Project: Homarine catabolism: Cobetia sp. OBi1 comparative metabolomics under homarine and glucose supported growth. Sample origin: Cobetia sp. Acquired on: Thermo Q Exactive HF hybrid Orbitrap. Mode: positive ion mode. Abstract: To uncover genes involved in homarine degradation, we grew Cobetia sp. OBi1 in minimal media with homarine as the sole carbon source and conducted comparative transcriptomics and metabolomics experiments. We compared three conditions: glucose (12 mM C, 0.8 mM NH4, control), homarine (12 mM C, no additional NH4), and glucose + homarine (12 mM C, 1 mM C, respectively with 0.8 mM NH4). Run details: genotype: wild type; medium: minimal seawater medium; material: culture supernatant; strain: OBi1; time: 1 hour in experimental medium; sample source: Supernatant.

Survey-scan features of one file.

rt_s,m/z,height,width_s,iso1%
606,135.077,1.9e4,16,-
606,721.507,1.9e4,16,-
606,97.052,1.8e4,13,-
606,234.134,1.7e4,17,-
606,114.055,1.7e4,21,-
607,148.097,1.7e4,10,-
607,144.102,1.7e4,21,-
608,146.081,1.5e5,16,-
608,241.060,1.7e4,16,-
608,127.062,1.7e4,4,-
609,128.071,3.4e4,26,-
609,126.055,2.1e4,32,-
609,680.481,1.9e4,17,-
609,140.144,1.9e4,15,-
609,70.041,1.8e4,17,-
609,193.095,1.7e4,7,-
609,399.891,1.7e4,11,-
610,204.123,6.9e4,19,-
610,249.962,3.1e4,78,-
610,151.098,2.5e4,90,-
610,65.027,2.2e4,59,-
610,244.264,2.0e4,24,-
610,147.081,1.7e4,11,-
611,210.197,1.9e4,17,-
611,148.112,1.9e4,14,-
612,100.040,2.6e4,37,-
612,154.087,1.9e4,22,-
612,198.124,1.9e4,8,-
612,117.103,1.8e4,12,-
613,75.101,1.5e5,24,-
613,60.058,1.5e5,16,-
613,128.107,2.2e4,64,-
613,111.040,1.8e4,18,-
613,100.051,1.7e4,16,-
614,178.071,2.0e4,9,-
614,189.114,1.9e4,13,-
614,140.107,1.7e4,8,-
615,75.101,1.4e5,7,-
617,177.087,3.7e4,16,-
617,139.087,2.3e4,63,-
617,127.062,1.8e4,9,-
618,147.056,2.5e4,48,-
618,232.912,1.8e4,24,-
618,273.127,1.7e4,13,-
619,188.948,4.6e4,65,-
619,173.129,4.1e4,38,-
619,215.103,1.7e4,5,-
620,335.978,2.7e4,53,-
620,242.223,1.7e4,21,-
621,84.058,4.6e4,45,-
621,302.103,2.1e4,35,-
621,130.061,2.1e4,6,-
621,370.983,1.7e4,17,-
621,413.988,1.7e4,10,-
622,208.935,9.1e4,97,-
622,114.055,1.8e4,13,-
622,68.050,1.7e4,21,-
623,129.077,2.3e4,32,-
624,369.135,2.8e4,51,-
624,227.089,2.0e4,17,-
624,393.958,2.0e4,10,-
624,149.060,1.8e4,6,-
624,78.956,1.7e4,29,-
624,76.076,1.7e4,5,-
625,272.970,1.3e5,337,-
625,229.073,2.2e4,51,-
625,137.108,2.0e4,9,-
625,159.031,1.7e4,18,-
625,115.095,1.7e4,25,-
625,101.080,1.6e4,30,-
626,93.074,1.1e5,4,-
626,346.198,5.1e4,15,-
626,112.072,4.1e4,37,-
626,210.998,2.4e4,12,-
627,94.042,3.2e4,33,-
627,138.103,2.1e4,97,-
627,186.186,2.0e4,16,-
627,162.009,2.0e4,47,-
628,158.071,2.0e4,34,-
629,158.077,1.5e5,40,-
629,125.973,2.0e4,8,-
630,478.865,2.4e4,30,-
630,126.103,2.2e4,61,-
630,153.077,1.7e4,22,-
631,197.017,2.0e4,20,-
632,396.395,6.5e4,202,-
632,140.057,4.3e4,130,-
632,147.056,2.3e4,28,-
632,135.077,2.2e4,6,-
632,285.168,1.7e4,6,-
632,188.128,1.7e4,16,-
633,118.087,1.5e5,25,-
633,120.056,2.5e4,36,-
633,130.061,2.0e4,14,-
634,179.056,2.8e4,34,-
634,340.268,2.3e4,20,-
634,99.092,2.0e4,32,-
634,193.095,1.9e4,24,-
635,124.040,1.0e5,19,-
635,132.066,3.5e4,18,-
